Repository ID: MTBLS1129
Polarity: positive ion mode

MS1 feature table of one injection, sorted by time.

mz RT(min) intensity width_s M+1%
134.117 1.78 2.0e4 9 6
257.979 1.78 1.4e4 9 -
291.049 1.78 1.3e4 4 -
293.071 1.78 3.9e3 3 16
275.987 1.78 3.1e3 25 -
221.002 1.78 2.3e3 3 -
920.272 1.79 4.7e3 3 78
257.975 1.80 1.3e4 2 -
350.661 1.80 4.4e3 2 35
231.907 1.80 3.9e3 3 -
271.920 1.80 2.7e3 3 -
453.122 1.80 2.4e3 3 23
190.004 1.81 2.5e3 23 -
379.099 1.82 2.8e3 2 -
282.907 1.82 2.8e3 19 -
216.089 1.82 2.4e3 5 -
297.107 1.83 4.1e3 3 -
239.966 1.84 4.6e3 6 -
308.956 1.84 3.1e3 5 -
319.635 1.85 3.7e3 2 22
167.012 1.85 1.0e4 23 -
272.933 1.85 4.6e3 3 -
236.986 1.85 3.2e3 3 -
603.260 1.85 3.1e3 2 28
321.108 1.85 2.8e3 3 36
231.907 1.86 3.7e3 9 -
252.107 1.86 2.5e3 4 -
136.062 1.87 9.4e3 6 -
346.033 1.87 7.3e3 3 21
355.037 1.87 6.3e3 2 23
327.060 1.87 6.0e3 2 27
542.067 1.87 5.2e3 2 -
630.083 1.87 4.8e3 3 22
268.103 1.87 4.1e3 2 16
653.112 1.87 3.7e3 2 26
668.031 1.87 2.4e3 2 -
278.071 1.87 2.4e3 1 -
112.050 1.88 3.9e3 2 -
388.011 1.88 2.3e3 2 37
152.056 1.88 5.8e3 3 -
307.064 1.88 3.3e3 4 -
153.040 1.89 6.9e3 2 -
247.167 1.89 3.7e3 6 13
252.110 1.89 3.4e3 4 -
124.086 1.89 3.1e3 15 -
236.992 1.89 3.1e3 4 -
454.182 1.89 3.0e3 2 -
357.076 1.89 2.6e3 11 -
479.579 1.89 2.8e3 2 46
254.161 1.90 2.9e3 2 -
234.059 1.91 7.2e3 2 -
453.065 1.91 7.1e3 2 19
272.021 1.91 4.4e3 3 -
233.552 1.91 3.3e3 2 -
107.049 1.91 2.7e3 3 -
149.060 1.91 2.1e4 3 9
120.337 1.91 1.5e4 1 -
267.029 1.91 1.4e4 3 -
333.990 1.91 1.3e4 3 -
91.054 1.91 1.1e4 2 8
102.046 1.91 1.1e4 2 -
204.034 1.91 8.8e3 2 -
263.071 1.91 8.6e3 3 15
119.072 1.91 8.5e3 2 -
302.000 1.91 8.2e3 3 -
188.068 1.91 6.6e3 2 -
572.135 1.91 6.6e3 1 -
93.070 1.91 6.5e3 2 -
77.039 1.91 5.1e3 2 -
391.096 1.91 5.1e3 2 -
352.001 1.91 4.6e3 3 -
245.061 1.91 4.6e3 3 -
210.051 1.91 3.0e3 3 -
393.027 1.91 3.0e3 3 -
377.050 1.91 3.0e3 3 28
266.013 1.91 2.8e3 3 -
117.057 1.91 2.7e3 2 -
534.190 1.91 2.6e3 2 -
336.024 1.91 2.5e3 2 -
251.045 1.92 5.2e3 3 -
992.295 1.92 2.5e3 4 89
310.176 1.92 4.4e3 6 -
580.223 1.92 3.1e3 2 -
573.145 1.93 2.6e3 3 -
629.137 1.93 2.4e3 2 -
511.140 1.93 8.3e3 2 -
236.070 1.93 7.3e3 7 -
657.221 1.93 4.6e3 2 24
306.051 1.93 3.6e3 2 -
336.069 1.94 9.1e3 2 -
367.151 1.94 1.6e4 2 -
440.965 1.96 3.5e3 2 -
587.617 1.96 3.5e3 2 74
441.219 1.96 2.7e3 2 -
258.130 1.96 3.5e3 16 -
263.596 1.97 2.1e4 3 24
282.566 1.97 3.6e3 3 -
510.214 1.97 3.4e3 2 -
255.605 1.97 2.7e3 3 30
239.966 1.98 5.8e3 3 -
310.129 1.98 4.4e3 3 19
282.569 1.98 3.3e3 2 -
271.916 1.98 3.0e3 3 -
328.140 1.98 2.4e3 3 -
305.086 1.98 6.7e3 2 12
231.910 1.98 3.8e3 4 -
265.080 1.99 8.9e3 2 -
137.046 1.99 2.3e3 2 -
218.974 2.00 2.7e3 15 -
275.987 2.01 2.5e3 8 -
236.986 2.01 3.2e3 4 -
88.954 2.02 1.9e4 1 -
188.922 2.02 9.6e3 2 -
231.908 2.02 7.4e3 9 -
350.835 2.02 6.0e3 2 -
280.097 2.02 5.8e3 2 -
77.039 2.02 5.6e3 1 -
368.846 2.02 5.2e3 2 -
100.112 2.02 4.9e3 1 -
458.861 2.02 3.6e3 2 -
101.950 2.02 2.8e3 17 -
428.003 2.02 2.6e3 2 -
361.867 2.02 2.4e3 3 -
182.985 2.02 3.6e3 85 -
252.110 2.03 2.8e3 5 -
242.002 2.04 2.8e3 2 -
326.145 2.04 4.6e3 2 16
427.226 2.04 2.8e3 2 45
472.241 2.06 9.4e3 2 22
247.128 2.06 8.2e3 2 -
273.061 2.06 5.9e3 2 -
137.046 2.06 3.8e3 2 -
236.992 2.07 3.0e3 2 -
255.000 2.07 2.5e3 8 -
295.127 2.08 1.4e4 2 -
318.165 2.09 2.5e3 2 -
417.713 2.09 3.7e3 2 40
181.070 2.11 3.2e3 2 -
302.195 2.11 2.6e3 2 -
195.122 2.11 2.7e3 2 -
218.974 2.11 2.6e3 2 -
317.101 2.11 2.5e3 2 -
252.071 2.14 4.9e3 2 -
236.992 2.15 3.1e3 3 -
220.023 2.15 7.0e3 29 -
424.194 2.16 1.4e4 2 40
239.966 2.16 7.8e3 9 -
230.889 2.16 2.8e3 91 -
466.682 2.16 2.6e3 2 45
201.124 2.16 4.2e3 2 -
298.039 2.16 4.1e3 5 -
223.109 2.16 3.9e3 3 -
257.979 2.17 1.3e4 98 -
232.154 2.18 9.2e3 2 -
326.166 2.18 2.7e3 2 -
185.022 2.18 1.5e4 84 -
243.133 2.18 3.0e3 2 -
243.130 2.19 2.5e3 3 -
225.121 2.19 3.3e3 3 -
267.467 2.20 1.0e4 2 -
408.884 2.20 5.5e3 2 60
305.125 2.20 3.4e3 2 -
361.170 2.20 2.9e3 3 -
241.999 2.20 2.9e3 2 -
190.086 2.20 2.8e3 1 -
207.111 2.20 7.4e3 2 12
201.044 2.20 7.1e3 2 -
98.536 2.20 2.6e3 2 -
217.107 2.21 2.8e3 1 -
298.043 2.21 3.8e3 3 -
231.907 2.22 4.9e3 4 -
282.903 2.22 3.2e3 3 16
417.244 2.23 6.2e3 2 21
334.160 2.23 5.4e3 2 17
173.079 2.23 3.4e3 2 -
297.169 2.23 3.3e3 2 31
254.135 2.23 2.7e3 2 -
472.755 2.24 8.0e3 2 50
365.211 2.24 7.0e3 2 46
485.359 2.24 1.8e4 2 25
243.184 2.24 9.0e3 2 30
231.910 2.24 4.6e3 4 -
236.992 2.24 3.1e3 6 -
139.018 2.25 1.5e4 154 -
391.227 2.27 1.0e4 2 61
118.122 2.27 7.3e3 23 10
270.191 2.27 2.9e3 4 -
263.928 2.27 2.4e3 40 -
213.112 2.27 2.4e3 4 -
229.152 2.28 3.4e3 3 -
202.014 2.29 7.2e3 113 -
181.070 2.29 4.7e3 2 -
282.903 2.29 3.2e3 8 -
239.149 2.30 1.3e4 2 -
201.111 2.30 6.2e3 2 -
277.103 2.30 3.5e3 2 -
142.976 2.31 1.6e4 25 -
320.080 2.31 1.1e4 3 -
230.138 2.31 5.0e3 5 -
463.248 2.31 2.8e3 3 88
494.008 2.31 5.5e3 2 55
494.260 2.31 5.1e3 2 -
477.255 2.31 4.5e3 2 75
353.220 2.31 3.6e3 4 -
271.916 2.31 3.4e3 2 -
347.691 2.31 3.3e3 3 -
375.187 2.31 3.0e3 3 -
395.408 2.31 2.8e3 2 -
395.608 2.31 2.6e3 2 -
641.835 2.32 2.5e3 2 62
241.995 2.32 2.5e3 5 -
126.989 2.33 4.1e3 99 -
297.092 2.33 2.6e3 2 -
346.221 2.33 1.3e4 2 15
348.176 2.33 1.1e4 2 12
229.152 2.33 7.1e3 4 -
275.111 2.33 4.0e3 2 -
166.123 2.34 2.1e4 2 11
133.087 2.34 7.1e3 2 -
132.081 2.34 2.1e4 2 -
159.092 2.34 1.9e4 2 -
115.054 2.34 1.8e4 2 13
117.058 2.34 1.7e4 2 -
188.318 2.34 1.5e4 1 -
130.064 2.34 1.2e4 2 14
306.039 2.34 9.9e3 2 -
373.001 2.34 9.2e3 2 14
142.065 2.34 9.1e3 2 -
243.044 2.34 8.4e3 2 -
284.071 2.34 7.6e3 2 -
302.081 2.34 6.8e3 2 -
447.134 2.34 6.1e3 2 -
145.084 2.34 5.9e3 1 -
442.993 2.34 4.9e3 2 54
622.075 2.34 3.9e3 2 98
341.013 2.34 3.7e3 2 -
160.076 2.34 3.7e3 2 -
193.521 2.34 3.6e3 2 -
548.938 2.34 3.4e3 4 131
311.030 2.34 3.1e3 2 -
91.055 2.34 2.7e3 2 -
498.063 2.34 2.6e3 2 -
227.078 2.35 1.0e4 2 -
178.134 2.35 5.9e3 3 -
590.318 2.35 5.6e3 3 94
622.325 2.35 5.0e3 2 40
443.242 2.35 4.5e3 2 -
391.009 2.35 3.5e3 2 -
290.058 2.35 3.3e3 2 -
375.036 2.35 2.6e3 2 -
414.906 2.35 4.8e3 2 72
366.183 2.36 7.6e3 2 62
548.772 2.36 5.0e3 2 89
366.188 2.37 6.7e3 3 69
70.013 2.37 6.3e3 119 -
168.024 2.37 2.5e3 11 -
734.301 2.38 1.4e4 2 30
386.629 2.38 1.4e4 2 35
405.601 2.38 3.2e3 2 42
256.954 2.38 2.5e3 15 -
441.331 2.38 9.3e3 2 21
302.196 2.38 2.8e3 3 -
218.974 2.38 2.7e3 5 -
634.000 2.39 1.2e4 2 -
484.990 2.39 8.4e3 3 -
658.837 2.39 8.0e3 3 66
484.740 2.39 7.8e3 3 54
221.169 2.39 7.0e3 2 -
645.984 2.39 7.0e3 2 91
476.004 2.39 6.1e3 2 -
433.715 2.39 3.9e3 2 -
433.964 2.39 3.2e3 2 -
304.187 2.39 2.9e3 2 -
114.091 2.39 2.9e3 3 -
577.948 2.39 2.5e3 2 -
281.113 2.39 1.4e4 2 15
431.036 2.39 4.0e3 2 -
538.542 2.39 3.8e3 2 -
430.834 2.39 3.6e3 2 -
538.290 2.39 3.4e3 2 73
709.702 2.39 2.8e3 2 99
431.234 2.39 2.6e3 2 -
534.291 2.40 1.4e4 2 90
400.969 2.40 8.0e3 2 45
401.222 2.40 6.7e3 2 -
532.781 2.40 5.8e3 2 -
532.530 2.40 4.8e3 2 75
509.606 2.40 3.9e3 2 76
546.938 2.40 2.6e3 2 97
507.515 2.40 3.3e3 3 -
82.014 2.40 3.0e3 45 -
507.268 2.40 2.8e3 3 66
590.984 2.40 2.7e3 3 -
443.488 2.40 2.5e3 2 -
437.262 2.41 3.0e3 2 -
564.791 2.41 2.6e3 3 68
493.012 2.41 2.5e3 2 65
565.042 2.41 3.0e3 2 -
493.263 2.41 2.5e3 2 33
392.718 2.42 3.2e3 3 -
590.303 2.42 2.9e3 3 -
261.143 2.42 8.1e3 2 -
271.916 2.42 3.8e3 8 -
199.188 2.42 3.0e3 88 -
450.849 2.42 2.8e3 2 -
392.711 2.42 2.7e3 3 61
384.771 2.43 5.5e3 2 -
362.192 2.43 7.5e3 2 18
547.622 2.43 4.8e3 3 19
282.907 2.43 3.8e3 19 -
461.986 2.44 7.1e3 2 52
462.234 2.44 6.3e3 2 -
615.640 2.44 2.9e3 2 93
420.539 2.44 8.1e3 2 65
300.201 2.44 4.7e3 2 -
321.129 2.44 4.4e3 2 -
129.979 2.45 3.3e3 6 -
220.132 2.46 4.8e3 2 18
201.111 2.46 3.7e3 2 -
418.199 2.47 2.6e3 2 -
504.934 2.47 2.5e3 3 76
547.951 2.48 5.3e3 3 80
220.026 2.48 4.9e3 5 -
319.135 2.48 4.6e3 2 -
282.903 2.48 3.9e3 8 -
341.118 2.48 3.6e3 2 -
124.041 2.48 2.5e3 50 -
463.553 2.48 7.7e3 2 70
301.119 2.49 8.1e3 4 15
218.974 2.49 2.5e3 3 -
758.851 2.49 2.5e3 2 82
333.877 2.49 2.4e3 3 58
506.239 2.49 1.5e4 2 78
389.418 2.49 2.9e3 2 -
130.017 2.49 2.7e3 3 -
519.223 2.49 2.5e3 2 -
384.772 2.50 1.4e4 3 47
218.151 2.50 6.9e3 84 -
282.907 2.51 4.1e3 3 -
177.954 2.51 3.1e3 86 -
268.660 2.51 6.9e3 2 -
269.156 2.51 2.4e3 3 -
120.081 2.52 6.0e3 2 -
491.830 2.52 5.9e3 3 -
100.113 2.52 5.5e3 1 -
368.846 2.52 4.7e3 2 -
216.950 2.52 3.6e3 97 -
458.860 2.52 3.5e3 2 -
77.038 2.52 3.5e3 1 -
250.942 2.52 3.2e3 3 -
272.936 2.52 9.4e3 5 -
169.046 2.52 7.3e3 155 -
236.073 2.52 4.2e3 34 -
585.374 2.53 1.5e4 2 29
540.780 2.53 6.3e3 2 -
293.191 2.53 4.1e3 2 44
362.759 2.53 2.4e3 2 -
540.529 2.53 5.2e3 2 74
432.827 2.53 3.4e3 2 -
432.621 2.53 3.0e3 2 -
433.025 2.54 2.5e3 3 -
239.966 2.54 9.6e3 6 -
274.968 2.54 4.0e3 2 -
195.087 2.54 3.9e3 2 -
230.890 2.54 2.9e3 143 -
510.587 2.54 2.6e3 2 95
298.040 2.55 3.4e3 11 -
268.154 2.56 3.6e3 2 -
365.157 2.56 5.5e3 2 30
396.174 2.56 5.4e3 2 -
130.158 2.56 3.5e3 7 -
629.400 2.57 2.6e3 2 -
585.300 2.57 2.4e3 2 -
585.047 2.57 2.4e3 2 83
279.133 2.57 7.9e3 2 -
147.091 2.57 5.5e3 3 13
231.907 2.57 5.5e3 22 -
470.011 2.57 3.7e3 2 -
469.760 2.57 3.2e3 2 63
422.243 2.57 2.4e3 2 -
272.933 2.58 9.2e3 30 -
552.252 2.58 2.3e3 3 -
372.219 2.58 2.4e3 3 -
358.197 2.59 7.2e3 2 -
129.979 2.59 2.9e3 3 -
363.162 2.60 4.3e3 2 -
385.145 2.60 3.6e3 2 -
460.238 2.60 3.3e3 3 -
459.988 2.60 3.0e3 2 55
246.170 2.60 1.4e4 2 -
627.829 2.60 7.7e3 2 87
776.721 2.60 3.5e3 3 -
924.478 2.61 2.0e4 3 23
924.279 2.61 8.7e3 3 -
627.998 2.61 8.3e3 2 -
932.667 2.61 5.6e3 3 -
753.192 2.61 4.7e3 3 -
538.427 2.61 4.5e3 3 -
798.738 2.61 4.4e3 1 -
753.393 2.61 4.4e3 3 -
